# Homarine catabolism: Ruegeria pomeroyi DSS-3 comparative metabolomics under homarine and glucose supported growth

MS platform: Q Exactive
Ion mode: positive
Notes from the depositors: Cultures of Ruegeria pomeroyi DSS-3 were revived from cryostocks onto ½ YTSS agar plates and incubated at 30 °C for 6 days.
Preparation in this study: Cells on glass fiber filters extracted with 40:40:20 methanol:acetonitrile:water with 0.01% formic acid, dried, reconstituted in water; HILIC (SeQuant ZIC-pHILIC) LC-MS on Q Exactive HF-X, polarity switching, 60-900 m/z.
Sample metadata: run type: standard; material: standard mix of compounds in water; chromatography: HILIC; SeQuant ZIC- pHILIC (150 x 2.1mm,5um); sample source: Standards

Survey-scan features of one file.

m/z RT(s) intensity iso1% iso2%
183.1016 280 2.5e4 - -
227.9703 281 9.2e4 - -
343.2954 281 6.9e4 - -
350.3263 281 2.6e4 - -
306.1807 281 2.5e4 - -
132.0558 281 1.9e4 - -
379.0214 282 1.2e5 - -
105.0451 282 6.0e4 - -
253.0228 282 5.1e4 - -
371.3265 282 3.3e4 - -
99.0921 282 2.6e4 - -
130.0499 283 1.2e5 - -
129.0660 283 9.7e4 - -
372.0776 283 9.5e4 - -
506.2355 283 4.1e4 - -
139.0503 283 3.7e4 - -
296.9739 283 3.3e4 - -
176.1394 283 2.2e4 - -
401.0034 283 1.1e5 - -
157.1700 283 4.8e4 - -
130.0864 283 4.7e4 - -
211.1693 283 2.9e4 - -
165.1468 283 2.5e4 - -
149.0598 283 2.2e4 - -
103.0506 283 1.9e4 - -
68.0502 284 6.5e4 - -
132.1020 284 2.9e4 - -
224.1642 284 2.8e4 - -
124.0758 284 2.3e4 - -
139.1230 285 6.6e4 - -
357.0396 285 6.1e4 - -
134.0965 285 3.6e4 - -
107.9671 285 3.2e4 - -
605.4379 285 2.9e4 - -
198.1125 285 2.7e4 - -
98.0969 285 2.6e4 - -
112.1123 285 2.6e4 - -
151.0866 285 2.5e4 - -
89.0715 285 2.4e4 - -
117.1025 285 2.1e4 - -
119.0355 286 7.9e4 - -
91.0548 286 6.4e4 - -
234.1853 286 4.1e4 - -
278.2109 286 3.0e4 - -
394.9958 286 2.3e4 - -
461.1808 287 7.5e4 - -
284.1387 287 4.6e4 - -
180.1019 287 2.8e4 - -
166.0864 287 2.8e4 - -
128.0820 287 2.7e4 - -
164.1363 287 2.2e4 - -
144.1382 287 2.1e4 - -
130.0499 288 1.1e5 - -
423.0838 288 7.0e4 - -
416.9769 288 5.3e4 - -
133.0635 288 3.6e4 - -
226.8163 288 3.1e4 - -
193.1587 288 2.8e4 - -
309.1303 289 4.0e4 - -
612.0903 289 3.1e4 - -
155.1179 289 2.7e4 - -
251.9888 289 2.6e4 - -
350.3263 289 2.2e4 - -
222.1126 289 2.2e4 - -
152.0817 289 2.0e4 - -
60.0582 290 1.0e5 - -
144.0655 290 9.4e4 - -
401.1022 290 5.2e4 - -
702.2249 290 4.4e4 - -
158.1540 290 2.9e4 - -
360.1794 290 2.6e4 - -
143.0815 290 2.2e4 - -
457.1112 291 1.5e5 18 -
266.9665 291 5.2e4 - -
84.0450 291 2.2e4 - -
396.3945 292 3.7e4 - -
371.0808 292 3.3e4 - -
130.0500 293 1.0e5 - -
267.1203 293 4.7e4 - -
66.0346 293 4.6e4 - -
400.2439 293 4.4e4 - -
279.1591 293 4.2e4 - -
160.0617 293 3.8e4 - -
229.1992 293 3.7e4 - -
202.2166 293 2.5e4 - -
481.1866 294 7.0e4 - -
154.1227 294 2.6e4 - -
243.2066 294 3.5e4 - -
154.0861 294 3.0e4 - -
475.2971 294 2.5e4 - -
181.1222 294 1.9e4 - -
137.0589 295 9.5e4 - -
105.0450 296 6.3e4 - -
177.0883 296 3.6e4 - -
115.0950 296 3.5e4 - -
150.0267 296 3.1e4 - -
371.3264 296 2.4e4 - -
290.0856 297 4.0e4 - -
288.2893 297 3.5e4 - -
226.8134 297 3.2e4 - -
